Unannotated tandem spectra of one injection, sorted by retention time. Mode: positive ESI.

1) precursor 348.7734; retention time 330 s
BIG PEAKS [over 30%]: 100.1109. MID-SIZE PEAKS [10 to 30%]: 114.0905	128.1064	142.0856	156.1017	185.1646	213.1602	340.2602	343.2813	348.7781.

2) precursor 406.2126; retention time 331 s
BIG PEAKS [over 30%]: 406.2178. SMALL PEAKS [up to 10%]: 133.0854	137.0449	144.0760	166.0910	177.1128	188.1038	403.2092	403.7107	404.2060.

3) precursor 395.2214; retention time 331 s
BIG PEAKS [over 30%]: 133.0858	144.0764	166.0893	177.1124	392.2535	392.7545	393.2585. MID-SIZE PEAKS [10 to 30%]: 188.1032	221.1394	299.2126.

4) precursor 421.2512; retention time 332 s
BIG PEAKS [over 30%]: 133.0856	421.2562. MID-SIZE PEAKS [10 to 30%]: 99.0430	111.0431	122.0641	144.0776	149.0227	177.1126	328.2147	419.2254.

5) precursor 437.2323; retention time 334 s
BIG PEAKS [over 30%]: 133.0852	157.0646. MID-SIZE PEAKS [10 to 30%]: 99.0435	111.0431	144.0771	166.0896	177.1129	226.0864	230.1145	437.2295.

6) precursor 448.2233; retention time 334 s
BIG PEAKS [over 30%]: 448.2279. MID-SIZE PEAKS [10 to 30%]: 297.0750. SMALL PEAKS [up to 10%]: 99.0420	133.0850	144.0763	211.1430	298.0781	437.2363	445.2195	445.7230.

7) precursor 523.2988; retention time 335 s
BIG PEAKS [over 30%]: 133.0850	134.0262	350.9769	520.2365	521.2390. MID-SIZE PEAKS [10 to 30%]: 133.0309	247.1321	257.1082	508.2334	523.3032.

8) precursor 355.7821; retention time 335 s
BIG PEAKS [over 30%]: 100.1110	128.1065. MID-SIZE PEAKS [10 to 30%]: 156.1015	199.1804	354.2745	355.7866. SMALL PEAKS [up to 10%]: 114.0910	227.1766	230.1975	241.1909.

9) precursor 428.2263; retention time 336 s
BIG PEAKS [over 30%]: 428.2305. SMALL PEAKS [up to 10%]: 133.0852	144.0767	166.0904	188.1030	324.1658	336.2130	425.2203	425.7247	426.2164.

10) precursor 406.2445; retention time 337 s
BIG PEAKS [over 30%]: 102.0663	133.0854	177.1120. MID-SIZE PEAKS [10 to 30%]: 124.0806	137.0448	146.0939	155.0984. SMALL PEAKS [up to 10%]: 157.0646	199.1248	221.1389.

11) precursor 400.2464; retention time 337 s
BIG PEAKS [over 30%]: 400.2509. MID-SIZE PEAKS [10 to 30%]: 307.2115	307.7123. SMALL PEAKS [up to 10%]: 109.0744	157.0648	159.0918	188.0709	205.0965	251.1711	308.2131.

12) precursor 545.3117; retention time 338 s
BIG PEAKS [over 30%]: 133.0853	326.2439. MID-SIZE PEAKS [10 to 30%]: 177.1127	213.1596	327.2470. SMALL PEAKS [up to 10%]: 95.0474	195.1232	239.1482	243.1221	543.3937.

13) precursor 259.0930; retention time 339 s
BIG PEAKS [over 30%]: 101.9485	105.0331	117.0687	118.0641	126.1014	130.0650	142.0669	146.0586	159.0930	220.0884.

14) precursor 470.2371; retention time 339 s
BIG PEAKS [over 30%]: 470.2418. MID-SIZE PEAKS [10 to 30%]: 133.0852. SMALL PEAKS [up to 10%]: 111.0431	122.0644	177.1125	250.1454	315.0289	333.0396	467.2335	468.2348.

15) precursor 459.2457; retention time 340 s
BIG PEAKS [over 30%]: 133.0855	157.0647	189.1347	379.2466	379.7478. MID-SIZE PEAKS [10 to 30%]: 177.1122	252.1295	286.2037	355.7895	380.2487.

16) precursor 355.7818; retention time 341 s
BIG PEAKS [over 30%]: 100.1109	128.1062. MID-SIZE PEAKS [10 to 30%]: 114.0905	142.0857	156.1016	199.1803	227.1768	340.2604	354.2761	355.7862.

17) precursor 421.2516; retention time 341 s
BIG PEAKS [over 30%]: 421.2560. MID-SIZE PEAKS [10 to 30%]: 250.1440	328.2165. SMALL PEAKS [up to 10%]: 152.0559	159.0917	188.0705	215.1065	232.1330	328.7177	407.1812.

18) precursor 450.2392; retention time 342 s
BIG PEAKS [over 30%]: 450.2442. MID-SIZE PEAKS [10 to 30%]: 102.0665	133.0855	302.1497. SMALL PEAKS [up to 10%]: 124.0801	155.0988	166.0896	177.1122	217.1331	448.2302.

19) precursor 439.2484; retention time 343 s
BIG PEAKS [over 30%]: 133.0855	144.0757	166.0900	177.1130	188.1028. MID-SIZE PEAKS [10 to 30%]: 102.0656	155.0987	166.0528	166.0726	210.1172.

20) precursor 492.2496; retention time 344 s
BIG PEAKS [over 30%]: 492.2547. MID-SIZE PEAKS [10 to 30%]: 133.0860. SMALL PEAKS [up to 10%]: 99.0432	155.0693	155.0984	157.0611	177.1129	186.0865	355.7850	489.7444.

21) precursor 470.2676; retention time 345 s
BIG PEAKS [over 30%]: 133.0853	144.0768	157.0640	166.0902	232.1313	461.2669. MID-SIZE PEAKS [10 to 30%]: 177.1118	188.1012	210.1155	379.2434.

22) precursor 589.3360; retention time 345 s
BIG PEAKS [over 30%]: 133.0851. MID-SIZE PEAKS [10 to 30%]: 155.0698	177.1120	239.1476	283.1739	287.1486	589.3353. SMALL PEAKS [up to 10%]: 111.0421	221.1384	327.2014.

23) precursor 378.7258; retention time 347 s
BIG PEAKS [over 30%]: 285.6895	378.7298. MID-SIZE PEAKS [10 to 30%]: 229.1475. SMALL PEAKS [up to 10%]: 159.0917	188.0697	205.0975	220.1420	233.1632	286.1914	300.2041.

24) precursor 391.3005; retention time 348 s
BIG PEAKS [over 30%]: 114.0908	121.0500	142.0861	185.1656	213.1597	326.2438	343.2821. MID-SIZE PEAKS [10 to 30%]: 327.2469	378.7270	391.3047.

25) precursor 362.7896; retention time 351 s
BIG PEAKS [over 30%]: 100.1110	128.1063. MID-SIZE PEAKS [10 to 30%]: 156.1016	199.1805	354.2758	362.7942. SMALL PEAKS [up to 10%]: 227.1775	241.1916	244.2124	357.2978.

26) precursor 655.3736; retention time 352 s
BIG PEAKS [over 30%]: 133.0853	177.1120. SMALL PEAKS [up to 10%]: 131.0696	155.0697	175.0965	195.1224	221.1389	239.1492	243.1225	283.1749.

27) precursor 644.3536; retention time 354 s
BIG PEAKS [over 30%]: 133.0854	177.1123	644.3581. MID-SIZE PEAKS [10 to 30%]: 312.1565	334.1399	435.2979	437.2363	481.2658	525.2898	640.3515.

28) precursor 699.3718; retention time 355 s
BIG PEAKS [over 30%]: 699.3763. MID-SIZE PEAKS [10 to 30%]: 133.0853. SMALL PEAKS [up to 10%]: 134.0891	177.1120	221.1389	688.3861	688.8863	696.3694	696.8742	697.3950.

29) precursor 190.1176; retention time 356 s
BIG PEAKS [over 30%]: 105.0324	147.0803. MID-SIZE PEAKS [10 to 30%]: 98.0592	103.0540	105.0690	107.0483	119.0851	135.0433	150.0908	163.0870.

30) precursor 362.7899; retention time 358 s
BIG PEAKS [over 30%]: 100.1110. MID-SIZE PEAKS [10 to 30%]: 128.1064	156.1013. SMALL PEAKS [up to 10%]: 101.1140	114.1273	199.1808	227.1774	354.2757	357.2969.

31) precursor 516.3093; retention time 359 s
BIG PEAKS [over 30%]: 133.0853	177.1116. MID-SIZE PEAKS [10 to 30%]: 102.0667	124.0800	134.0891	155.0988	199.1250	221.1377	302.1960. SMALL PEAKS [up to 10%]: 243.1505.

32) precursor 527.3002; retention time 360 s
BIG PEAKS [over 30%]: 133.0853	144.0764	166.0894	177.1124	188.1035. MID-SIZE PEAKS [10 to 30%]: 103.0380	210.1161	221.1390	232.1280	525.2839.

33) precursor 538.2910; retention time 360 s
BIG PEAKS [over 30%]: 133.0850	177.1120. MID-SIZE PEAKS [10 to 30%]: 102.0664	124.0799	146.0931	155.0986	199.1257	221.1381	538.2969. SMALL PEAKS [up to 10%]: 243.1519.

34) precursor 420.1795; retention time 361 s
BIG PEAKS [over 30%]: 149.0228	232.1332	250.1431. MID-SIZE PEAKS [10 to 30%]: 105.0316	133.0305	150.0574	152.0565	159.0437	215.1073	407.1798.

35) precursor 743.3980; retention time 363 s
BIG PEAKS [over 30%]: 133.0853	743.4025. MID-SIZE PEAKS [10 to 30%]: 177.1119. SMALL PEAKS [up to 10%]: 131.0702	175.0965	221.1387	732.4121	740.3953	740.9199	741.4275.

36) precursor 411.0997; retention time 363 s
BIG PEAKS [over 30%]: 157.0647. MID-SIZE PEAKS [10 to 30%]: 129.0691	158.0686. SMALL PEAKS [up to 10%]: 134.0263.

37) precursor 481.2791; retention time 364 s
BIG PEAKS [over 30%]: 133.0854	177.1121. MID-SIZE PEAKS [10 to 30%]: 239.1487	283.1754. SMALL PEAKS [up to 10%]: 134.0889	195.1235	221.1389	327.2009	415.2538	481.2825.

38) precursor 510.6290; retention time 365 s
BIG PEAKS [over 30%]: 133.0853	177.1122. SMALL PEAKS [up to 10%]: 134.0889	144.0764	155.0705	175.0975	195.1228	221.1379	283.1750	415.2542.

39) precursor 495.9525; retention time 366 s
BIG PEAKS [over 30%]: 133.0854	177.1121. MID-SIZE PEAKS [10 to 30%]: 221.1385. SMALL PEAKS [up to 10%]: 113.0586	131.0695	239.1493	283.1747	327.2018	371.2281	415.2547.

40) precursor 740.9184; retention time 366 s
BIG PEAKS [over 30%]: 133.0854	177.1123. SMALL PEAKS [up to 10%]: 131.0695	175.0965	195.1231	221.1383	239.1492	283.1761	287.1508	327.2014.

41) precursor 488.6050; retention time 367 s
BIG PEAKS [over 30%]: 133.0854	185.1286	202.1803	275.1710	284.1957	383.2651	388.2559. MID-SIZE PEAKS [10 to 30%]: 147.1115	256.2011	355.2708.

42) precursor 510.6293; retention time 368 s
BIG PEAKS [over 30%]: 133.0853	177.1123. MID-SIZE PEAKS [10 to 30%]: 221.1387. SMALL PEAKS [up to 10%]: 175.0960	195.1230	239.1489	283.1755	327.2012	371.2273	415.2544.

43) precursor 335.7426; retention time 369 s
BIG PEAKS [over 30%]: 147.1124	171.1491	185.1649	199.1441	213.1595	260.1965. MID-SIZE PEAKS [10 to 30%]: 129.1014	130.0859	261.2000	312.2286.

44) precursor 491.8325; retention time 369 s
BIG PEAKS [over 30%]: 185.1285	491.8375. MID-SIZE PEAKS [10 to 30%]: 133.0854	213.1603	256.2012	275.1716	284.1967	383.2646	388.2546. SMALL PEAKS [up to 10%]: 147.1119.

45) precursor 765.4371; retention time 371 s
BIG PEAKS [over 30%]: 133.0853	177.1121. MID-SIZE PEAKS [10 to 30%]: 221.1390. SMALL PEAKS [up to 10%]: 134.0892	175.0976	265.1661	283.1737	343.1641	371.2259	375.2028.

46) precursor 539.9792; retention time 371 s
BIG PEAKS [over 30%]: 133.0854	177.1121. MID-SIZE PEAKS [10 to 30%]: 539.9827. SMALL PEAKS [up to 10%]: 113.0589	131.0696	134.0887	175.0959	221.1383	239.1490	327.2030.

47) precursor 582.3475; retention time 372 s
BIG PEAKS [over 30%]: 133.0855	177.1128. MID-SIZE PEAKS [10 to 30%]: 102.0665	166.0889	221.1393	303.0990	437.2360	481.2635	561.9698. SMALL PEAKS [up to 10%]: 562.3029.

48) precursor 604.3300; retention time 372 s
BIG PEAKS [over 30%]: 133.0851	155.0981	177.1116	221.1382. MID-SIZE PEAKS [10 to 30%]: 102.0660	124.0795	146.0940	166.0859	199.1255	265.1651.

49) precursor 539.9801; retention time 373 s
BIG PEAKS [over 30%]: 133.0853	177.1120. MID-SIZE PEAKS [10 to 30%]: 221.1382	539.9849. SMALL PEAKS [up to 10%]: 131.0697	134.0886	239.1486	283.1752	327.2013	371.2286.

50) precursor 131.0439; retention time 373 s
BIG PEAKS [over 30%]: 103.0530	105.0434. MID-SIZE PEAKS [10 to 30%]: 95.0488	102.0446	104.0562. SMALL PEAKS [up to 10%]: 128.0609	129.0422.

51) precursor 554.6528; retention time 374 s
BIG PEAKS [over 30%]: 133.0853	177.1120. MID-SIZE PEAKS [10 to 30%]: 554.6597. SMALL PEAKS [up to 10%]: 113.0586	131.0695	134.0885	221.1394	239.1496	283.1758	327.2015.

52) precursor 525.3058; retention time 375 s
BIG PEAKS [over 30%]: 133.0855	177.1129. MID-SIZE PEAKS [10 to 30%]: 175.0965	221.1387	371.2274	415.2523	525.3071. SMALL PEAKS [up to 10%]: 131.0698	134.0887	283.1776.

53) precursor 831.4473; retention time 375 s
BIG PEAKS [over 30%]: 133.0854	177.1119	831.4532. MID-SIZE PEAKS [10 to 30%]: 221.1371. SMALL PEAKS [up to 10%]: 131.0695	134.0891	175.0960	375.1990	415.2533	829.4744.

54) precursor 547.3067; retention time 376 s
BIG PEAKS [over 30%]: 133.0853	177.1123. MID-SIZE PEAKS [10 to 30%]: 134.0876	221.1390	286.1421	426.2492	437.2372	525.2888	544.3664	545.6185.

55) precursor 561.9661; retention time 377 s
BIG PEAKS [over 30%]: 133.0853	177.1120. MID-SIZE PEAKS [10 to 30%]: 166.0914	422.2558	525.2889. SMALL PEAKS [up to 10%]: 131.0707	175.0965	426.7482	437.2351	481.2616.

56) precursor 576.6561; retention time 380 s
BIG PEAKS [over 30%]: 133.0853	177.1122. MID-SIZE PEAKS [10 to 30%]: 144.0768	569.3159	574.6375. SMALL PEAKS [up to 10%]: 221.1378	265.1660	283.1744	437.2350	525.2845.

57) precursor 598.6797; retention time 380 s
BIG PEAKS [over 30%]: 133.0856	177.1121. MID-SIZE PEAKS [10 to 30%]: 221.1383. SMALL PEAKS [up to 10%]: 111.0437	113.0594	131.0693	134.0895	144.0765	327.1998	415.2523.

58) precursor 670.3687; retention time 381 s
BIG PEAKS [over 30%]: 133.0852	177.1120. MID-SIZE PEAKS [10 to 30%]: 102.0663	124.0796	146.0927	155.0985	199.1258	221.1381	265.1640	670.3736.

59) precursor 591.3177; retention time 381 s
BIG PEAKS [over 30%]: 133.0855	177.1120	591.3214. MID-SIZE PEAKS [10 to 30%]: 221.1393	437.2354	481.2647	525.2854	589.6493. SMALL PEAKS [up to 10%]: 155.0696	349.1859.

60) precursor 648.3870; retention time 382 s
BIG PEAKS [over 30%]: 133.0852	147.0801	177.1122. MID-SIZE PEAKS [10 to 30%]: 144.0768	166.0911	246.1704	320.1855	401.1160	525.2880	605.9951.

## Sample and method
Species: Photorhabdus or Xenorhabdus
Acquired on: impact
Study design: A screen of 114 Photorhabdus and Xenorhabdus strains from Thailand, each extracted with methanol after growth in two different media. The aim is to profile the secondary metabolites of the strains.
Preparation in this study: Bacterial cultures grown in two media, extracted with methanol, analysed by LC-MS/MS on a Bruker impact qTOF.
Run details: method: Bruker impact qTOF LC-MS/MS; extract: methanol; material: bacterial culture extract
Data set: PhotoXeno Thai screen
Repository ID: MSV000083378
